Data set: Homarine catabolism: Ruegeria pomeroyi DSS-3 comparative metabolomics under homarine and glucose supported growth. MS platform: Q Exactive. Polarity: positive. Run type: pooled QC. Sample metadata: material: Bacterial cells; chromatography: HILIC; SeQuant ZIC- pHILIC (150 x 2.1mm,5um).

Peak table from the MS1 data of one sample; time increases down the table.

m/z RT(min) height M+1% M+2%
111.0669 9.55 2.3e4 - -
339.0484 9.56 1.6e5 - -
239.0694 9.56 1.6e5 - -
716.0248 9.56 1.1e5 - -
549.0648 9.56 1.0e5 - -
366.5487 9.56 8.9e4 - -
270.1482 9.56 7.8e4 - -
97.0844 9.56 6.8e4 - -
873.5730 9.56 4.9e4 70 -
124.1002 9.56 4.7e4 - -
525.5587 9.56 4.5e4 - -
126.0551 9.56 3.7e4 - -
390.0547 9.56 3.6e4 - -
183.0347 9.56 3.2e4 - -
528.5541 9.56 3.0e4 - -
527.5561 9.56 3.0e4 - -
337.0513 9.58 9.7e4 - -
714.5641 9.58 6.5e4 - -
156.9841 9.58 5.7e4 - -
654.0728 9.58 4.7e4 - -
73.0348 9.58 3.5e4 - -
102.0554 9.58 3.0e4 - -
123.8149 9.58 3.0e4 - -
555.5345 9.58 2.7e4 - -
110.0604 9.58 2.0e4 - -
198.0106 9.59 9.3e4 - -
664.0576 9.59 8.8e4 - -
558.0510 9.59 6.7e4 - -
131.0533 9.59 4.7e4 - -
183.0742 9.59 3.6e4 - -
171.0843 9.59 3.5e4 - -
724.0130 9.59 3.5e4 - -
368.5461 9.59 2.8e4 - -
200.0076 9.59 2.8e4 - -
309.5514 9.59 2.1e4 - -
720.0559 9.61 1.0e5 - -
312.5470 9.61 1.0e5 - -
500.0546 9.61 7.7e4 - -
449.0488 9.61 6.0e4 - -
452.0451 9.61 5.7e4 - -
397.0446 9.61 5.2e4 - -
105.0451 9.61 4.4e4 - -
395.0474 9.62 1.6e5 - -
416.5564 9.62 8.0e4 - -
363.5532 9.62 5.8e4 - -
551.5608 9.62 5.8e4 - -
470.5587 9.62 5.3e4 - -
740.5668 9.62 4.5e4 - -
550.5624 9.62 3.5e4 - -
869.0788 9.62 2.2e4 - -
123.0808 9.62 2.1e4 - -
128.0708 9.62 2.1e4 - -
718.0217 9.64 1.2e5 - -
364.5518 9.64 1.0e5 - -
93.0219 9.64 6.8e4 - -
817.0761 9.64 3.1e4 - -
462.1464 9.64 1.8e4 - -
208.1697 9.64 1.8e4 - -
153.0739 9.65 3.2e4 - -
164.1364 9.65 2.2e4 - -
151.1312 9.67 1.9e4 - -
147.0917 9.70 8.3e4 - -
314.5444 9.70 1.9e4 - -
151.0866 9.70 1.5e4 - -
209.9873 9.72 2.2e4 - -
169.0357 9.73 4.1e4 - -
392.2876 9.73 2.5e4 - -
116.1073 9.73 2.4e4 - -
158.9811 9.73 2.4e4 - -
216.0953 9.73 1.5e4 - -
148.0969 9.75 4.2e4 - -
113.1077 9.75 3.4e4 - -
230.1024 9.76 4.5e4 - -
100.0874 9.76 2.2e4 - -
199.1805 9.76 2.1e4 - -
168.0691 9.76 1.8e4 - -
504.0121 9.78 1.8e4 - -
184.0970 9.79 2.3e4 - -
161.1073 9.83 7.4e4 - -
139.0502 9.83 1.8e4 - -
152.0820 9.83 1.5e4 - -
123.0807 9.84 2.4e4 - -
312.9868 9.84 1.6e4 - -
475.2973 9.86 1.6e4 - -
191.1642 9.86 1.5e4 - -
60.0582 9.87 1.3e5 - -
140.0107 9.87 5.2e4 - -
106.0528 9.87 2.4e4 - -
60.0674 9.89 2.9e4 - -
234.1853 9.89 2.1e4 - -
275.1350 9.89 2.0e4 - -
193.1588 9.89 1.9e4 - -
198.1125 9.89 1.8e4 - -
98.9846 9.90 1.1e5 - -
250.9878 9.90 5.7e4 - -
187.1442 9.90 3.6e4 - -
256.1656 9.90 3.2e4 - -
95.0497 9.90 3.2e4 - -
261.0969 9.90 2.9e4 - -
367.0713 9.90 2.8e4 - -
173.0211 9.90 2.5e4 - -
346.0546 9.90 2.3e4 - -
154.0862 9.90 2.2e4 - -
97.0653 9.90 2.2e4 - -
199.1694 9.90 2.0e4 - -
279.1188 9.90 1.9e4 - -
65.0268 9.90 1.9e4 - -
111.0808 9.90 1.8e4 - -
243.2068 9.90 1.8e4 - -
85.0290 9.90 1.6e4 - -
269.0397 9.92 1.2e5 - -
385.1288 9.92 9.6e4 - -
240.1423 9.92 4.5e4 - -
325.0350 9.92 4.0e4 - -
226.1074 9.92 3.8e4 - -
269.1110 9.92 3.1e4 - -
172.0969 9.92 2.5e4 - -
193.1336 9.92 2.3e4 - -
218.2116 9.92 1.7e4 - -
243.0864 9.92 1.7e4 - -
85.0403 9.92 1.6e4 - -
311.2329 9.92 1.5e4 - -
291.0216 9.93 5.5e4 - -
244.1181 9.93 5.0e4 - -
184.0580 9.93 4.6e4 - -
100.0398 9.93 3.6e4 - -
168.0768 9.93 2.2e4 - -
205.1183 9.93 2.1e4 - -
332.1453 9.93 1.7e4 - -
192.1748 9.93 1.6e4 - -
153.0903 9.95 7.9e4 - -
206.0400 9.95 6.7e4 - -
89.0351 9.95 5.9e4 - -
163.0737 9.95 4.4e4 - -
256.2635 9.95 3.1e4 - -
109.1016 9.95 2.9e4 - -
150.0268 9.95 2.9e4 - -
230.2479 9.95 2.7e4 - -
235.0925 9.95 2.4e4 - -
217.1072 9.95 2.1e4 - -
355.3683 9.95 1.9e4 - -
222.0140 9.95 1.9e4 - -
680.4792 9.95 1.8e4 - -
313.1759 9.95 1.8e4 - -
316.2847 9.95 1.8e4 - -
170.1003 9.95 1.7e4 - -
127.0617 9.95 1.7e4 - -
278.2114 9.95 1.5e4 - -
371.3269 9.95 1.5e4 - -
82.9455 9.97 6.9e4 - -
117.1138 9.97 6.6e4 - -
190.0499 9.97 5.0e4 - -
185.0921 9.97 4.4e4 - -
125.1075 9.97 3.1e4 - -
294.0325 9.97 3.0e4 - -
347.0170 9.97 2.6e4 - -
128.1071 9.97 2.0e4 - -
140.9036 9.97 2.0e4 - -
384.3583 9.97 1.9e4 - -
275.1754 9.97 1.7e4 - -
210.0584 9.97 1.6e4 - -
121.0763 9.97 1.6e4 - -
240.0533 9.98 5.9e4 - -
96.9223 9.98 5.4e4 - -
138.9065 9.98 2.2e4 - -
339.2642 9.98 2.1e4 - -
198.8622 9.98 2.1e4 - -
244.1909 9.98 1.9e4 - -
292.0355 10.00 7.6e4 - -
204.0868 10.00 4.6e4 - -
232.1195 10.00 3.3e4 - -
349.9943 10.00 2.8e4 - -
138.0663 10.00 2.7e4 - -
469.9383 10.00 2.3e4 - -
206.1025 10.00 2.1e4 - -
154.1227 10.00 1.7e4 - -
276.8951 10.00 1.7e4 - -
179.1623 10.00 1.6e4 - -
114.0553 10.00 1.6e4 - -
60.0582 10.01 1.3e5 - -
301.0892 10.01 3.2e4 - -
132.1020 10.01 3.0e4 - -
284.1969 10.01 2.4e4 - -
140.9591 10.01 2.3e4 - -
149.0598 10.01 1.8e4 - -
86.0970 10.01 1.6e4 - -
266.0999 10.03 3.7e4 - -
139.0503 10.03 3.2e4 - -
166.0864 10.03 2.0e4 - -
144.0784 10.04 3.5e4 - -
188.0320 10.04 2.3e4 - -
122.5473 10.04 1.9e4 - -
126.1367 10.04 1.7e4 - -
177.0361 10.04 1.7e4 - -
237.1962 10.04 1.5e4 - -
250.0511 10.06 1.1e5 11 -
105.0680 10.06 3.3e4 - -
158.0812 10.06 2.4e4 - -
399.8911 10.06 2.1e4 - -
225.0733 10.06 1.5e4 - -
263.1238 10.07 8.1e4 12 -
122.0814 10.07 4.4e4 - -
191.1107 10.07 3.5e4 - -
182.0481 10.07 3.4e4 - -
382.8770 10.07 1.8e4 - -
183.1017 10.07 1.5e4 - -
238.1074 10.09 4.7e4 - -
159.0765 10.09 3.0e4 - -
135.0476 10.09 1.8e4 - -
462.1464 10.09 1.7e4 - -
198.1236 10.09 1.6e4 - -
84.0563 10.11 3.9e4 - -
145.0972 10.11 3.7e4 - -
60.0673 10.11 2.2e4 - -
270.1185 10.11 2.1e4 - -
157.0973 10.11 1.8e4 - -
99.0922 10.11 1.7e4 - -
154.0976 10.11 1.7e4 - -
160.1333 10.12 1.1e5 - -
85.0767 10.12 7.3e4 - -
103.0871 10.12 7.0e4 - -
89.0715 10.12 6.9e4 - -
102.0666 10.12 5.8e4 - -
117.0662 10.12 4.7e4 - -
69.0455 10.12 4.7e4 - -
76.0764 10.12 2.8e4 - -
128.0821 10.12 2.7e4 - -
322.1068 10.12 2.6e4 - -
117.1025 10.12 1.9e4 - -
129.1025 10.12 1.8e4 - -
124.0759 10.12 1.7e4 - -
178.0581 10.12 1.6e4 - -
275.0738 10.14 4.7e4 - -
128.0569 10.14 3.9e4 - -
810.1323 10.14 2.2e4 - -
147.0805 10.14 1.9e4 - -
185.1283 10.14 1.9e4 - -
146.1176 10.15 1.9e4 - -
144.1020 10.15 1.6e4 - -
192.0868 10.17 4.1e4 - -
140.0374 10.17 3.1e4 - -
209.0430 10.19 3.2e4 - -
216.0666 10.19 2.0e4 - -
142.0802 10.19 1.7e4 - -
235.0806 10.20 4.5e4 - -
203.0152 10.20 3.0e4 - -
86.0970 10.22 1.5e4 - -
277.1395 10.23 7.2e4 12 -
60.0673 10.23 2.0e4 - -
129.0410 10.25 3.0e4 - -
147.0736 10.25 1.7e4 - -
171.0735 10.28 5.7e4 - -
134.0814 10.28 3.9e4 - -
385.0986 10.28 1.7e4 - -
304.2482 10.28 1.7e4 - -
168.0030 10.30 1.5e4 - -
189.9850 10.31 3.1e4 - -
110.0605 10.31 1.8e4 - -
186.1854 10.31 1.6e4 - -
215.0376 10.33 2.0e4 - -
123.1171 10.33 1.6e4 - -
142.0864 10.33 1.6e4 - -
106.0867 10.34 1.6e5 - -
164.0294 10.34 5.5e4 - -
193.0556 10.34 2.2e4 - -
317.1919 10.36 2.2e4 - -
102.0554 10.38 1.4e5 - -
198.0431 10.38 2.7e4 - -
245.0786 10.38 1.7e4 - -
159.1574 10.39 3.4e4 - -
486.0197 10.39 1.6e4 - -
291.1187 10.41 1.6e4 - -
112.0873 10.42 1.5e5 - -
143.0816 10.42 1.0e5 - -
111.0920 10.42 1.0e5 - -
87.0923 10.42 1.0e5 - -
122.0716 10.42 9.5e4 - -
110.0716 10.42 9.5e4 - -
124.0871 10.42 7.7e4 - -
140.0819 10.42 6.7e4 - -
136.0870 10.42 6.3e4 - -
126.1028 10.42 6.2e4 - -
126.0664 10.42 4.6e4 - -
151.0972 10.42 4.0e4 - -
100.0511 10.42 3.9e4 - -
109.0764 10.42 3.8e4 - -
173.0922 10.42 3.6e4 - -
129.1024 10.42 2.7e4 - -
152.0820 10.42 2.6e4 - -
169.1085 10.42 2.6e4 - -
204.1235 10.42 2.2e4 - -
96.0561 10.42 2.2e4 - -
108.0560 10.42 2.1e4 - -
153.0771 10.42 2.1e4 - -
127.0504 10.42 2.0e4 - -
156.0769 10.42 2.0e4 - -
139.0867 10.42 1.6e4 - -
245.1497 10.42 1.5e4 - -
174.0762 10.44 7.7e4 - -
205.0684 10.44 5.2e4 - -
128.0708 10.44 3.8e4 - -
213.0848 10.46 7.2e4 - -
316.1884 10.46 6.8e4 - -
193.0948 10.46 3.1e4 - -
333.0863 10.46 2.7e4 - -
84.9119 10.46 1.5e4 - -
261.1210 10.47 1.0e5 - -
356.8805 10.47 4.5e4 25 -
391.9606 10.47 3.5e4 - -
63.0642 10.47 2.5e4 - -
60.0674 10.47 2.1e4 - -
400.8876 10.49 7.8e4 - -
236.0726 10.49 4.3e4 - -
189.0871 10.49 3.6e4 - -
352.2594 10.49 1.9e4 - -
300.8850 10.49 1.6e4 - -
416.8615 10.49 1.5e4 - -
128.9537 10.50 8.6e4 - -
233.0632 10.50 7.1e4 - -
233.1129 10.50 3.2e4 - -
360.3237 10.50 1.9e4 - -
396.9162 10.52 4.5e4 27 -
227.0526 10.52 2.9e4 - -
276.0704 10.54 1.0e5 14 -
254.0884 10.54 5.2e4 - -
176.0919 10.54 4.1e4 - -
146.0812 10.54 2.6e4 - -
115.0950 10.55 2.3e4 - -
138.0882 10.57 3.1e4 - -
112.0873 10.58 7.1e4 - -
137.0823 10.58 3.9e4 - -
136.0871 10.58 3.7e4 - -
156.0769 10.58 1.6e4 - -
78.9563 10.60 1.8e4 - -
261.0583 10.62 4.3e4 - -
401.8872 10.62 2.0e4 - -
395.9196 10.62 1.5e4 - -
130.0865 10.63 6.3e4 - -
352.9092 10.63 3.3e4 - -
274.9318 10.63 2.2e4 - -
259.1291 10.63 2.2e4 - -
137.9839 10.63 1.8e4 - -
76.0400 10.63 1.5e4 - -
416.8470 10.65 2.4e4 - -
382.8769 10.65 2.1e4 - -
294.9725 10.65 2.0e4 - -
112.0761 10.65 1.8e4 - -
278.9032 10.66 7.3e4 - -
218.9364 10.66 3.4e4 - -
556.8421 10.66 1.6e4 - -
115.1233 10.68 2.2e4 - -
87.0923 10.70 1.6e5 - -
117.1026 10.70 2.3e4 - -
146.0925 10.70 2.2e4 - -
139.0504 10.70 2.1e4 - -
128.0820 10.70 2.0e4 - -
142.0976 10.70 2.0e4 - -
105.0696 10.70 1.5e4 - -
263.0739 10.73 5.0e4 - -
474.8938 10.73 4.1e4 - -
271.1402 10.73 1.6e4 - -
365.1054 10.74 7.3e4 - -
130.0499 10.74 6.2e4 - -
144.9275 10.74 2.5e4 - -
262.1244 10.74 1.6e4 - -
552.8709 10.76 3.4e4 - -
87.0923 10.78 4.3e4 - -
334.0985 10.78 2.5e4 - -
222.0973 10.78 2.2e4 - -
154.0976 10.78 2.2e4 - -
360.1501 10.78 1.7e4 - -
134.0814 10.80 3.9e4 - -
312.1166 10.81 1.4e5 13 -
232.0193 10.81 8.3e4 10 -
210.0374 10.83 1.0e5 - -
140.0374 10.83 3.5e4 - -
254.0013 10.83 2.8e4 - -
160.0605 10.83 2.4e4 - -
328.0907 10.83 2.0e4 - -
247.9933 10.83 1.8e4 - -
277.1396 10.83 1.6e4 - -
188.0555 10.84 4.2e4 - -
114.0553 10.84 2.4e4 - -
115.0505 10.84 1.7e4 - -
105.0428 10.86 6.4e4 - -
244.0792 10.86 5.7e4 - -
478.8653 10.86 3.7e4 - -
277.0960 10.86 1.7e4 - -
182.1905 10.86 1.5e4 - -
250.1779 10.87 3.0e4 - -
475.8933 10.87 1.8e4 - -
311.1236 10.87 1.6e4 - -
216.0954 10.87 1.5e4 - -
188.0320 10.89 1.7e4 - -
355.3683 10.89 1.7e4 - -
235.9131 10.89 1.6e4 - -
174.0874 10.91 2.2e4 - -
179.1624 10.91 2.0e4 - -
111.0395 10.91 1.8e4 - -
355.0741 10.92 1.1e5 18 -
